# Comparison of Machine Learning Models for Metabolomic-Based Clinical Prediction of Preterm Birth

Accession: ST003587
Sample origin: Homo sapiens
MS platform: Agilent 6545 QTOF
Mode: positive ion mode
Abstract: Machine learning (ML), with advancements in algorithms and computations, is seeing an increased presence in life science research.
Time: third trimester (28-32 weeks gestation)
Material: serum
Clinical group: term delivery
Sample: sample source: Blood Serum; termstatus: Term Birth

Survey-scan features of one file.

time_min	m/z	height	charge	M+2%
1.74	255.084	9.3e2	-	-
1.74	107.966	3.3e2	-	-
1.74	71.952	3.1e2	-	-
1.75	169.058	4.8e2	-	-
1.76	143.067	9.6e2	-	-
1.76	210.074	4.4e2	-	-
1.77	239.077	6.8e2	-	-
1.78	90.976	5.9e2	-	-
1.78	88.952	4.0e2	-	-
1.78	152.068	3.2e2	-	-
1.78	214.918	2.9e2	-	-
1.80	156.966	3.0e2	-	-
1.80	85.498	2.6e2	-	-
1.81	107.951	6.1e2	-	-
1.81	231.084	6.1e2	-	-
1.82	187.058	4.5e2	-	-
1.82	100.998	3.1e2	-	-
1.82	159.964	2.9e2	-	-
1.82	223.105	4.9e2	-	-
1.82	178.010	3.2e2	-	-
1.83	91.007	3.7e2	-	-
1.84	119.090	3.0e2	-	-
1.84	100.076	5.4e2	-	-
1.85	70.512	2.7e2	-	-
1.86	295.158	4.9e2	-	-
1.86	170.025	3.3e2	-	-
1.86	113.031	3.3e2	-	-
1.86	96.960	6.2e2	-	-
1.86	189.007	6.0e2	-	-
1.86	116.016	4.0e2	-	-
1.87	316.135	2.7e2	-	-
1.87	77.513	4.0e2	-	-
1.87	114.966	3.1e2	-	-
1.88	171.020	9.4e2	-	-
1.88	247.072	7.2e2	-	-
1.88	77.999	3.1e2	-	-
1.89	213.092	3.9e2	-	-
1.89	122.096	5.8e2	-	-
1.90	182.078	5.7e2	-	-
1.90	204.123	3.7e2	-	-
